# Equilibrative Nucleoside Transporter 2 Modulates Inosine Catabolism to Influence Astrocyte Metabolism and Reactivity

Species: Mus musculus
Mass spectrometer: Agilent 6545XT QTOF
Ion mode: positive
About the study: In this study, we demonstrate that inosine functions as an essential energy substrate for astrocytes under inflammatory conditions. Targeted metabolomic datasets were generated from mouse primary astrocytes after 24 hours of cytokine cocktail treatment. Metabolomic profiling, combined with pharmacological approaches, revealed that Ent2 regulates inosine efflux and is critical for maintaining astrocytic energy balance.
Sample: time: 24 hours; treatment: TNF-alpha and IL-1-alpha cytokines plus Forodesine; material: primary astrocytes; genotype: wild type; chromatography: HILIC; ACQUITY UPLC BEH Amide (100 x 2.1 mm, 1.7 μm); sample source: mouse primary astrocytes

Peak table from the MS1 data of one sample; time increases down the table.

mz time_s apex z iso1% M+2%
205.035 419 3.0e2 - - -
137.097 419 2.9e2 - - -
375.098 419 2.8e2 - - -
101.060 420 4.6e2 - - -
187.144 420 4.1e2 - - -
182.081 421 3.2e2 - - -
114.092 422 2.7e2 - - -
111.044 422 3.8e2 - - -
725.673 422 2.9e2 - - -
725.005 423 4.5e2 3 110 -
183.102 423 4.3e2 - - -
158.118 425 3.8e2 - - -
304.898 425 2.7e2 - - -
337.141 426 3.7e2 - - -
180.998 426 3.6e2 - - -
251.982 426 3.6e2 - - -
281.048 426 3.7e2 - - -
195.123 427 3.8e2 - - -
157.169 427 2.7e2 - - -
195.138 428 3.2e2 - - -
121.040 428 2.5e2 - - -
112.076 428 3.7e2 - - -
130.142 429 4.1e2 - - -
137.097 429 3.8e2 - - -
203.223 429 8.0e2 - - -
239.116 429 3.3e2 - - -
109.064 430 4.3e2 - - -
274.211 430 4.3e2 - - -
142.122 431 3.6e2 - - -
205.035 431 3.2e2 - - -
299.190 431 2.9e2 - - -
79.054 432 3.4e2 - - -
304.898 432 3.1e2 - - -
180.998 433 3.9e2 - - -
155.107 433 2.8e2 - - -
235.061 433 2.5e2 - - -
429.239 433 3.0e2 - - -
726.222 434 6.0e2 - - -
726.367 434 5.6e2 - - -
726.652 434 5.3e2 - - -
726.509 434 4.8e2 - - -
70.066 434 4.3e2 - - -
847.257 434 3.6e2 - - -
216.226 438 8.1e2 - - -
88.076 438 2.5e2 - - -
195.123 439 3.1e2 - - -
130.142 439 3.5e2 - - -
427.377 439 3.4e2 - - -
391.284 440 3.2e2 - - -
157.169 440 2.8e2 - - -
182.082 441 3.7e2 - - -
202.106 441 2.9e2 - - -
137.097 441 3.6e2 - - -
121.040 441 3.2e2 - - -
111.081 442 5.6e2 - - -
250.987 442 4.1e2 - - -
154.086 442 3.4e2 - - -
55.054 442 4.3e2 - - -
337.141 442 2.9e2 - - -
127.075 443 5.0e2 - - -
251.982 443 3.5e2 - - -
73.085 443 3.3e2 - - -
111.044 443 2.8e2 - - -
115.076 443 3.7e2 - - -
107.086 443 3.5e2 - - -
156.139 444 4.5e2 - - -
437.302 444 2.7e2 - - -
112.076 444 3.5e2 - - -
413.264 444 2.7e2 - - -
429.240 445 2.6e2 - - -
124.086 446 3.0e2 - - -
195.138 446 2.8e2 - - -
618.074 447 1.1e3 - - -
617.948 447 1.1e3 - - -
618.199 447 9.7e2 - - -
823.594 447 9.0e2 3 85 -
617.823 447 8.8e2 2 53 -
706.370 447 8.7e2 - - -
988.312 447 7.5e2 - - -
988.113 447 5.8e2 - - -
987.913 447 4.3e2 - - -
125.096 447 3.5e2 - - -
706.084 448 1.1e3 - - -
705.941 448 1.0e3 - - -
706.514 448 5.8e2 - - -
823.427 448 5.1e2 3 189 -
109.065 448 4.4e2 - - -
107.086 448 4.2e2 - - -
123.117 448 2.6e2 - - -
125.071 448 3.8e2 - - -
105.954 448 3.0e2 - - -
55.054 449 3.9e2 - - -
111.081 449 4.9e2 - - -
83.050 449 2.6e2 - - -
130.141 450 3.6e2 - - -
147.169 450 3.4e2 - - -
100.076 450 2.8e2 - - -
159.168 451 8.0e2 - - -
251.982 451 3.7e2 - - -
79.054 451 3.0e2 - - -
482.270 452 1.2e3 - - -
165.055 452 2.7e2 - - -
447.344 452 2.7e2 - - -
121.040 453 3.2e2 - - -
123.055 453 3.0e2 - - -
155.107 453 2.8e2 - - -
195.123 454 3.7e2 - - -
427.377 454 3.0e2 - - -
115.076 455 4.0e2 - - -
107.086 455 3.8e2 - - -
844.750 456 5.1e2 2 103 -
112.076 456 3.9e2 - - -
153.138 456 2.9e2 - - -
713.505 457 8.4e2 - - -
858.079 457 5.8e2 3 163 -
716.361 457 5.3e2 - - -
721.647 457 3.8e2 - - -
124.076 457 3.7e2 - - -
735.642 457 3.1e2 - - -
1241.628 457 1.1e3 - - -
1001.095 457 1.0e3 1 77 -
623.944 457 1.0e3 2 58 -
1030.094 457 8.4e2 - - -
1242.129 457 8.1e2 - - -
621.946 457 8.0e2 - - -
1001.496 457 7.7e2 - - -
736.071 457 7.2e2 - - -
832.420 457 7.1e2 - - -
724.792 457 6.7e2 - - -
834.414 457 6.6e2 1 64 -
736.216 457 6.5e2 - - -
1029.692 457 6.4e2 - - -
1029.896 457 6.3e2 - - -
712.789 457 6.0e2 1 47 -
724.505 457 6.0e2 - - -
1014.099 457 5.9e2 - - -
715.500 457 5.9e2 - - -
1030.294 457 5.8e2 - - -
1013.295 457 5.7e2 - - -
724.933 457 5.5e2 - - -
725.078 457 5.3e2 - - -
1013.898 457 5.3e2 - - -
715.215 457 5.3e2 - - -
845.419 457 4.8e2 - - -
715.644 457 4.7e2 - - -
1013.498 457 4.7e2 1 77 -
1030.496 457 4.4e2 - - -
844.583 457 3.7e2 3 153 -
1013.098 457 3.5e2 - - -
623.817 457 3.5e2 - - -
715.791 457 2.7e2 - - -
1241.377 458 1.0e3 2 111 -
721.075 458 1.0e3 - - -
721.361 458 1.0e3 - - -
1001.296 458 9.3e2 1 94 -
1002.498 458 8.3e2 - - -
735.929 458 8.1e2 - - -
841.086 458 8.1e2 3 94 -
858.248 458 7.4e2 3 129 -
720.932 458 7.1e2 - - -
845.086 458 6.9e2 2 65 -
716.216 458 6.4e2 - - -
1014.299 458 6.2e2 - - -
724.647 458 6.1e2 - - -
1001.700 458 6.1e2 1 77 -
831.418 458 6.0e2 - - -
713.650 458 5.8e2 - - -
715.357 458 5.6e2 - - -
1000.896 458 5.5e2 1 93 -
724.360 458 5.5e2 - - -
1005.696 458 5.1e2 - - -
724.217 458 4.1e2 - - -
871.746 458 3.6e2 - - -
721.504 458 6.2e2 - - -
716.073 458 5.4e2 - - -
840.919 458 4.5e2 3 139 -
834.582 458 4.5e2 1 76 -
626.940 458 4.2e2 - - -
626.818 458 3.6e2 - - -
156.961 458 3.5e2 - - -
123.117 459 2.8e2 - - -
375.098 460 3.8e2 - - -
111.044 460 3.3e2 - - -
79.054 461 4.6e2 - - -
154.086 461 3.0e2 - - -
100.076 464 4.2e2 - - -
712.363 464 6.7e2 - - -
109.064 464 4.4e2 - - -
830.754 464 3.9e2 - - -
108.044 464 3.5e2 - - -
73.085 464 2.4e2 - - -
712.220 465 5.8e2 - - -
712.507 465 6.0e2 - - -
712.076 465 5.6e2 - - -
137.097 465 4.2e2 - - -
115.076 465 3.4e2 - - -
164.929 465 3.2e2 - - -
129.102 466 4.8e2 - - -
55.054 466 3.4e2 - - -
139.095 466 2.9e2 - - -
225.132 466 7.4e2 - - -
125.071 466 3.4e2 - - -
195.138 466 2.5e2 - - -
124.086 467 3.0e2 - - -
105.954 467 2.9e2 - - -
427.377 467 2.7e2 - - -
79.054 467 4.8e2 - - -
206.653 467 4.6e2 - - -
132.077 467 3.0e2 - - -
153.138 467 2.8e2 - - -
165.054 468 2.6e2 - - -
251.982 469 2.8e2 - - -
123.117 469 2.8e2 - - -
156.961 470 3.2e2 - - -
130.142 470 3.6e2 - - -
425.362 470 3.6e2 - - -
147.169 472 3.0e2 - - -
183.102 473 4.1e2 - - -
155.070 473 3.9e2 - - -
714.560 473 3.6e2 - - -
119.087 473 3.5e2 - - -
123.117 473 3.3e2 - - -
124.076 474 3.7e2 - - -
109.065 474 4.7e2 - - -
121.040 474 2.8e2 - - -
261.174 475 3.4e2 - - -
125.071 475 3.5e2 - - -
100.076 475 3.3e2 - - -
182.081 475 3.2e2 - - -
137.097 475 3.1e2 - - -
129.102 476 4.2e2 - - -
235.060 476 3.4e2 - - -
156.139 476 4.3e2 - - -
114.092 476 3.0e2 - - -
391.284 477 2.8e2 - - -
169.133 477 2.7e2 - - -
195.122 477 3.6e2 - - -
222.113 478 7.8e2 - - -
108.044 478 3.2e2 - - -
128.070 479 4.4e2 - - -
130.086 479 3.2e2 - - -
413.265 479 3.1e2 - - -
122.096 479 5.4e2 - - -
111.081 480 6.0e2 - - -
101.060 480 4.5e2 - - -
109.065 480 3.8e2 - - -
714.895 480 6.0e2 - - -
127.075 480 3.8e2 - - -
715.063 481 3.7e2 - - -
139.095 481 3.0e2 - - -
781.699 482 5.0e2 - - -
251.982 482 3.7e2 - - -
156.962 482 2.6e2 - - -
436.089 482 2.5e2 - - -
714.644 482 8.8e2 - - -
779.884 482 7.0e2 - - -
716.562 482 3.7e2 - - -
183.102 482 3.3e2 - - -
779.338 483 7.7e2 - - -
954.852 483 3.9e2 - - -
1071.710 483 3.8e2 - - -
447.344 483 3.3e2 - - -
857.170 484 4.9e2 - - -
781.791 484 3.9e2 - - -
952.411 484 1.2e3 - - -
779.794 484 1.0e3 - - -
195.122 484 3.4e2 - - -
714.560 485 8.4e2 - - -
1071.334 485 3.7e2 - - -
952.967 485 7.5e2 - - -
953.079 485 4.2e2 - - -
121.040 485 3.6e2 - - -
952.745 486 1.1e3 - - -
952.856 486 8.8e2 - - -
1071.585 486 5.0e2 - - -
109.065 486 4.2e2 - - -
857.271 486 6.0e2 - - -
955.297 486 3.4e2 - - -
857.470 487 8.6e2 - - -
955.075 487 4.9e2 - - -
142.122 487 2.5e2 - - -
857.371 488 7.7e2 - - -
780.068 488 3.0e2 - - -
182.081 488 2.9e2 - - -
320.873 488 2.8e2 - - -
952.300 488 8.3e2 - - -
857.571 488 6.5e2 - - -
857.671 488 6.4e2 - - -
954.963 488 5.3e2 - - -
714.979 489 4.4e2 - - -
123.055 489 2.9e2 - - -
779.247 489 4.5e2 - - -
124.076 489 4.2e2 - - -
781.700 489 3.7e2 - - -
121.064 489 3.0e2 - - -
714.727 490 9.3e2 - - -
779.975 490 5.6e2 - - -
910.052 490 3.2e2 - - -
714.811 490 9.3e2 - - -
781.519 490 4.7e2 - - -
714.476 490 4.0e2 - - -
954.740 490 3.1e2 - - -
952.186 491 4.0e2 - - -
425.362 491 3.3e2 - - -
165.054 491 3.3e2 - - -
857.772 491 3.3e2 - - -
123.117 491 2.6e2 - - -
111.081 492 6.5e2 - - -
781.609 492 4.1e2 - - -
195.138 492 3.8e2 - - -
910.163 492 4.0e2 - - -
954.853 493 2.8e2 - - -
1071.461 493 4.7e2 - - -
119.087 494 3.7e2 - - -
714.478 494 2.9e2 - - -
315.239 495 4.1e2 - - -
130.141 495 3.0e2 - - -
154.086 495 3.0e2 - - -
123.055 496 2.6e2 - - -
235.060 497 3.7e2 - - -
447.343 497 3.0e2 - - -
425.362 497 2.8e2 - - -
195.122 498 4.0e2 - - -
55.054 498 3.9e2 - - -
170.118 499 3.2e2 - - -
413.265 499 3.3e2 - - -
391.284 500 3.3e2 - - -
139.095 500 2.7e2 - - -
826.852 501 4.8e2 - - -
182.081 501 3.1e2 - - -
250.987 501 4.1e2 - - -
826.685 501 4.0e2 3 100 -
992.221 502 6.8e2 - - -
826.769 502 5.3e2 - - -
763.326 502 4.2e2 - - -
902.021 502 7.2e2 - - -
124.076 502 4.4e2 - - -
107.086 502 4.0e2 - - -
125.071 503 3.8e2 - - -
779.337 503 3.7e2 - - -
991.920 503 5.9e2 - - -
952.410 504 3.0e2 - - -
992.021 504 6.2e2 - - -
902.111 504 5.3e2 - - -
992.322 504 4.5e2 - - -
425.362 504 3.8e2 - - -
992.422 504 3.3e2 - - -
902.202 505 4.7e2 - - -
112.076 505 4.6e2 - - -
195.122 505 4.1e2 - - -
763.480 505 3.8e2 - - -
427.377 505 3.1e2 - - -
55.054 506 3.7e2 - - -
901.929 506 7.0e2 - - -
991.818 506 3.9e2 - - -
320.873 506 2.3e2 - - -
70.066 507 4.0e2 - - -
901.838 507 6.7e2 - - -
992.121 507 6.2e2 - - -
121.040 508 2.9e2 - - -
826.935 508 4.7e2 - - -
115.076 508 3.9e2 - - -
111.044 508 2.7e2 - - -
901.748 509 4.7e2 - - -
182.081 509 3.5e2 - - -
337.141 510 3.7e2 - - -
114.092 510 3.0e2 - - -
123.055 510 2.9e2 - - -
121.064 511 2.5e2 - - -
119.087 511 3.0e2 - - -
139.094 512 2.3e2 - - -
156.961 512 4.5e2 - - -
137.097 513 3.3e2 - - -
195.137 513 3.3e2 - - -
111.044 513 3.2e2 - - -
155.108 513 2.8e2 - - -
111.081 513 6.6e2 - - -
170.118 513 3.6e2 - - -
165.054 513 2.5e2 - - -
337.141 515 3.1e2 - - -
155.070 515 4.3e2 - - -
391.284 515 3.3e2 - - -
119.087 515 3.1e2 - - -
121.040 515 2.7e2 - - -
125.071 516 4.4e2 - - -
153.138 516 3.0e2 - - -
55.054 517 4.0e2 - - -
251.982 518 3.1e2 - - -
413.264 518 3.0e2 - - -
992.018 519 2.9e2 - - -
115.076 519 3.4e2 - - -
113.108 520 3.8e2 - - -
425.362 520 3.5e2 - - -
114.092 520 3.0e2 - - -
902.018 522 4.4e2 - - -
320.873 522 3.5e2 - - -
343.646 522 1.2e3 - - -
111.080 522 5.6e2 - - -
123.055 522 3.1e2 - - -
447.344 522 2.6e2 - - -
